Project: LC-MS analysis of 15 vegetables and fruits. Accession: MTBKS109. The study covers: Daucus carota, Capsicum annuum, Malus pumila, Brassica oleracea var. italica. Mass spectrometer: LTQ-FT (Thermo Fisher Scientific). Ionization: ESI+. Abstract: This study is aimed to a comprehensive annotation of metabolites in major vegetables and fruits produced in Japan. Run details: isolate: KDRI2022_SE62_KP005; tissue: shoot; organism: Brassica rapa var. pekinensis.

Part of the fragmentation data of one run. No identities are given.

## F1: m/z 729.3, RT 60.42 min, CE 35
mz:697.1 ab:22
mz:685.3 ab:5
mz:608.2 ab:100

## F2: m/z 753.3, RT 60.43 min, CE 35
mz:735.2 ab:30
mz:721.2 ab:88
mz:709.3 ab:82
mz:703.2 ab:10
mz:677.3 ab:56
mz:667.2 ab:100
mz:649.4 ab:6
mz:635.3 ab:9
mz:633.4 ab:8

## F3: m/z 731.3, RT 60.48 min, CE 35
mz:700.3 ab:64
mz:699.2 ab:100
mz:655.2 ab:5
mz:609.1 ab:17
mz:608.2 ab:25
mz:576.2 ab:7

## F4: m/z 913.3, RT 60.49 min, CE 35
mz:893.9 ab:61
mz:869.1 ab:23
mz:866.5 ab:50
mz:823.1 ab:44
mz:786.0 ab:36
mz:575.1 ab:99
mz:545.2 ab:100
mz:458.7 ab:65
mz:370.2 ab:25
mz:339.2 ab:35

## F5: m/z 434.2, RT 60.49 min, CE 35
mz:416.7 ab:63
mz:415.6 ab:10
mz:399.1 ab:100
mz:381.0 ab:29
mz:380.2 ab:5
mz:371.1 ab:8
mz:362.9 ab:7
mz:295.1 ab:5
mz:277.0 ab:7
mz:230.9 ab:8

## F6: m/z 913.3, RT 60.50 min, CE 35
mz:895.8 ab:100
mz:873.8 ab:18
mz:839.6 ab:35
mz:828.6 ab:18
mz:757.2 ab:20
mz:742.4 ab:77
mz:546.1 ab:36
mz:509.3 ab:20
mz:503.7 ab:23
mz:490.5 ab:18

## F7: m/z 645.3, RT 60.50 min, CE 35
mz:613.2 ab:100
mz:522.3 ab:7
mz:490.2 ab:5

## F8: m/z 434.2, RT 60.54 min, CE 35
mz:416.8 ab:51
mz:415.4 ab:6
mz:399.1 ab:100
mz:398.5 ab:18
mz:380.9 ab:34
mz:380.1 ab:5
mz:362.9 ab:10
mz:248.8 ab:6
mz:230.9 ab:5
mz:151.0 ab:6

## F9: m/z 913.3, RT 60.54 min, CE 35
mz:896.0 ab:25
mz:895.0 ab:7
mz:858.7 ab:6
mz:824.6 ab:17
mz:739.5 ab:15
mz:725.5 ab:7
mz:649.4 ab:15
mz:575.1 ab:100
mz:544.8 ab:19
mz:393.9 ab:12

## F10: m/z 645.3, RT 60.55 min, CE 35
mz:613.2 ab:100
mz:595.4 ab:5
mz:522.2 ab:9
mz:490.2 ab:5

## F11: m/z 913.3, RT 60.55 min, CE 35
mz:896.4 ab:47
mz:895.3 ab:59
mz:880.6 ab:44
mz:878.5 ab:27
mz:751.4 ab:30
mz:750.5 ab:41
mz:575.3 ab:100
mz:515.5 ab:37
mz:497.4 ab:35
mz:340.0 ab:24

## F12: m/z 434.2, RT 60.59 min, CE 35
mz:416.7 ab:46
mz:415.7 ab:4
mz:399.0 ab:100
mz:381.0 ab:41
mz:363.1 ab:5
mz:355.2 ab:4
mz:295.2 ab:5
mz:277.0 ab:4
mz:230.9 ab:9
mz:151.0 ab:4

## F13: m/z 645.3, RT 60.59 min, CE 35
mz:613.2 ab:100
mz:595.3 ab:5
mz:522.2 ab:8
mz:490.2 ab:4

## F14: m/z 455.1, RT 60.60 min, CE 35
mz:446.1 ab:11
mz:437.3 ab:40
mz:419.3 ab:6
mz:411.1 ab:100
mz:369.2 ab:9
mz:353.1 ab:14
mz:309.2 ab:7
mz:287.0 ab:32
mz:279.0 ab:10
mz:164.9 ab:7

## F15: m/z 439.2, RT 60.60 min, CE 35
mz:395.3 ab:50
mz:353.2 ab:6
mz:289.1 ab:9
mz:270.9 ab:100
mz:227.1 ab:34

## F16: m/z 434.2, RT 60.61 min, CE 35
mz:417.8 ab:64
mz:417.1 ab:21
mz:416.5 ab:11
mz:415.7 ab:10
mz:400.2 ab:100
mz:399.5 ab:35
mz:394.0 ab:7
mz:381.8 ab:48
mz:364.1 ab:9
mz:249.1 ab:6

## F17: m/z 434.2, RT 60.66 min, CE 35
mz:417.7 ab:37
mz:416.9 ab:16
mz:400.1 ab:100
mz:399.0 ab:11
mz:381.9 ab:27
mz:364.2 ab:7
mz:353.5 ab:7
mz:336.0 ab:8
mz:278.0 ab:6
mz:248.8 ab:6

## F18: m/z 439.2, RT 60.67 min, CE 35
mz:395.2 ab:58
mz:289.1 ab:8
mz:271.0 ab:100
mz:227.0 ab:25

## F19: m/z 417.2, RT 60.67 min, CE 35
mz:408.6 ab:15
mz:399.2 ab:100
mz:398.5 ab:21
mz:383.1 ab:7
mz:381.2 ab:8
mz:354.2 ab:5
mz:353.3 ab:5
mz:340.3 ab:5
mz:311.0 ab:6
mz:309.5 ab:6

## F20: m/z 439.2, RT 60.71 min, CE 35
mz:421.3 ab:9
mz:395.2 ab:60
mz:353.2 ab:7
mz:289.1 ab:8
mz:271.1 ab:100
mz:227.0 ab:29
mz:166.9 ab:5

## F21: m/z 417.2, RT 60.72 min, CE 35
mz:402.1 ab:15
mz:400.3 ab:20
mz:399.2 ab:100
mz:398.6 ab:55
mz:388.1 ab:15
mz:387.1 ab:26
mz:381.4 ab:31
mz:371.0 ab:18
mz:344.2 ab:21
mz:343.1 ab:33

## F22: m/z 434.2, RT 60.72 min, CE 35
mz:417.8 ab:30
mz:417.1 ab:44
mz:416.4 ab:10
mz:400.2 ab:100
mz:399.4 ab:27
mz:390.1 ab:8
mz:382.0 ab:45
mz:381.4 ab:23
mz:248.8 ab:8
mz:231.1 ab:7

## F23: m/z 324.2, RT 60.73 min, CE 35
mz:268.1 ab:100

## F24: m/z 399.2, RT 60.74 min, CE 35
mz:381.3 ab:65
mz:380.4 ab:22
mz:363.2 ab:13
mz:295.2 ab:16
mz:231.0 ab:17
mz:213.0 ab:17
mz:174.0 ab:100
mz:159.0 ab:23
mz:151.0 ab:70
mz:123.0 ab:40

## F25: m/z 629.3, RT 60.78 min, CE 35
mz:611.1 ab:43
mz:585.2 ab:100
mz:568.1 ab:4

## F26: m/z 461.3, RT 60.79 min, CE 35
mz:449.0 ab:16
mz:443.8 ab:29
mz:443.0 ab:100
mz:440.8 ab:19
mz:424.9 ab:22
mz:403.4 ab:13
mz:389.3 ab:18
mz:313.2 ab:13
mz:289.4 ab:19
mz:198.0 ab:16

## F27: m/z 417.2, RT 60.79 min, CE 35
mz:401.4 ab:8
mz:400.1 ab:10
mz:399.1 ab:100
mz:381.2 ab:13
mz:373.1 ab:13
mz:370.5 ab:9
mz:358.4 ab:8
mz:269.1 ab:11
mz:255.1 ab:10
mz:179.4 ab:9

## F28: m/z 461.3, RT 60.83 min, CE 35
mz:451.6 ab:25
mz:446.3 ab:43
mz:443.2 ab:100
mz:415.1 ab:25
mz:389.2 ab:12
mz:335.4 ab:14
mz:323.3 ab:11
mz:312.9 ab:28
mz:247.1 ab:12
mz:213.3 ab:19

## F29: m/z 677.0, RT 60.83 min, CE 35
mz:659.2 ab:100
mz:645.2 ab:15
mz:640.9 ab:29
mz:640.1 ab:44
mz:605.5 ab:35
mz:560.5 ab:17
mz:533.4 ab:16
mz:509.2 ab:15
mz:410.9 ab:17
mz:380.9 ab:16

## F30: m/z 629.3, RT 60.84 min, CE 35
mz:611.1 ab:43
mz:585.2 ab:100
